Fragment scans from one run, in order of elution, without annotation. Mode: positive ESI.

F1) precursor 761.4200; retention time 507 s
strong (>30%): 401.2086 402.2117 403.2144
medium (5-30%): 189.0307 241.0630 245.0936 246.0971 693.3135 702.3621 703.3671

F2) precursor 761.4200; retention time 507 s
strong (>30%): 702.3881
medium (5-30%): 701.5540 703.3166

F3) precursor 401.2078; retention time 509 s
strong (>30%): 189.0854 245.1238
medium (5-30%): 241.1622 345.1753
weak (<5%): 301.1871

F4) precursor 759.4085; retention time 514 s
strong (>30%): 401.2086
medium (5-30%): 241.0627 245.0939 701.3584
weak (<5%): 189.0306 301.1560 371.1983

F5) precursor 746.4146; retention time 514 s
strong (>30%): 401.2090
medium (5-30%): 189.0313 241.0626 245.0939 701.3590
weak (<5%): 301.1564 371.1983 402.2123

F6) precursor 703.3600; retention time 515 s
strong (>30%): 245.0939 401.2090 402.2122 403.2148
medium (5-30%): 189.0312 190.0346 241.0626 242.0661 246.0971 247.0995

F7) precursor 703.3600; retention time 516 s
strong (>30%): 401.3398 402.2416 403.1860
medium (5-30%): 646.2997
weak (<5%): 189.0520 241.0835 245.1254 246.1154 372.2052 647.2999

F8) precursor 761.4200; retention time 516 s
strong (>30%): 401.2090 402.2118
medium (5-30%): 189.0313 241.0626 245.0935 246.0965 403.2144 694.3195 702.3588 703.3704

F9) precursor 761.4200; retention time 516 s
strong (>30%): 702.4339 703.3798
medium (5-30%): 701.5338

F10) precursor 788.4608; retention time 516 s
strong (>30%): 401.2089
medium (5-30%): 241.0627 245.0942 701.3618
weak (<5%): 156.9784 262.3239 334.1157 526.2336 579.3264 643.6427

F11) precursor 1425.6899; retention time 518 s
strong (>30%): 723.4238 724.3997 725.3721

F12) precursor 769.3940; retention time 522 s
strong (>30%): 701.3098
medium (5-30%): 652.7192 709.1520 711.3469 713.3966 733.2346 734.1012 750.6765 751.4594 752.4368

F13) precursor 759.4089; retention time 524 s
strong (>30%): 401.2086
medium (5-30%): 241.0618 245.0936 701.3566
weak (<5%): 189.0309 301.1574 371.1965

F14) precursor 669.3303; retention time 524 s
strong (>30%): 313.1205 369.1831 557.2080 613.2703 669.3329
medium (5-30%): 181.0264 283.1100 370.1865 558.2105 614.2739

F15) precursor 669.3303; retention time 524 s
strong (>30%): 613.4391
medium (5-30%): 369.3522 557.2888
weak (<5%): 612.7547

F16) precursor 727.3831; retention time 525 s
strong (>30%): 669.3566 671.3264
medium (5-30%): 427.2106 613.2637 670.3283 672.3235
weak (<5%): 428.2527 683.3796 709.5597

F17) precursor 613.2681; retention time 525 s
strong (>30%): 313.1201 557.2072 613.2695
medium (5-30%): 181.0262 227.0472 245.0940 283.1096 369.1829 501.1445
weak (<5%): 189.0313

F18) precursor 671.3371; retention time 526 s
strong (>30%): 369.1828 370.1862 371.1886 558.2102 559.2125 614.2728 615.2759 671.3390
medium (5-30%): 181.0262 313.1201

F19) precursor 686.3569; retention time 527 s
strong (>30%): 669.4384
medium (5-30%): 459.3467 565.8857 627.4632 630.3250 668.5592
weak (<5%): 257.2924 449.5163 571.6783 574.4118

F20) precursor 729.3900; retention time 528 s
strong (>30%): 669.3748 670.3672
medium (5-30%): 429.2841 613.2659 614.3344 671.2897 699.6813
weak (<5%): 428.1328 673.4456 686.6459

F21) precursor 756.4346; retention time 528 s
strong (>30%): 669.3799
medium (5-30%): 613.3304 670.3413 707.2903 713.4425
weak (<5%): 311.6791 456.3209 667.0895 696.3713 738.7411

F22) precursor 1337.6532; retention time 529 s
strong (>30%): 613.2596 669.3209
medium (5-30%): 557.1995
weak (<5%): 313.1106 369.1774

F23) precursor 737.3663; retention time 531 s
strong (>30%): 369.1824 557.2062 613.2688 669.3312
medium (5-30%): 283.1090 313.1197 720.2601
weak (<5%): 181.0259 245.0934 695.2621

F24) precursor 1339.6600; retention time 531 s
strong (>30%): 614.3060 669.3625 670.3657 671.3787
medium (5-30%): 557.2562 558.2682 613.2969 615.3028
weak (<5%): 313.0944 559.2542

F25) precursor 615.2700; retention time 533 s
strong (>30%): 313.1199 314.1235 315.1259 559.2120 615.2755
medium (5-30%): 181.0261 369.1824 370.1859 371.1885 558.2103

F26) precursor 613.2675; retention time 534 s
strong (>30%): 313.1198 557.2064 613.2686
medium (5-30%): 181.0259 227.0468 245.0937 283.1092 369.1824 501.1439
weak (<5%): 189.0311

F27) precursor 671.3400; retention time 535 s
strong (>30%): 369.1824 370.1857 371.1882 558.2095 559.2117 614.2720 615.2755 671.3385
medium (5-30%): 181.0259 314.1235

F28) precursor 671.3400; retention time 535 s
strong (>30%): 614.3516 615.2288
medium (5-30%): 370.1744 558.2103 559.1994 613.3627
weak (<5%): 369.1938 371.1650 615.8401

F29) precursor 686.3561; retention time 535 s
strong (>30%): 669.3690
weak (<5%): 424.7691 627.4344

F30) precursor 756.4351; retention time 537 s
strong (>30%): 669.2898
medium (5-30%): 613.2616 670.3016 696.7964 707.9736 713.4897 738.5002
weak (<5%): 668.4434 707.0275 737.5648

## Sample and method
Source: Homo sapiens
Instrument: LTQ Velos ETD
Run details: method: lipidomics LC-MS/MS positive mode; clinical group: reference population (no known metabolic disease); material: cerebrospinal fluid
Study: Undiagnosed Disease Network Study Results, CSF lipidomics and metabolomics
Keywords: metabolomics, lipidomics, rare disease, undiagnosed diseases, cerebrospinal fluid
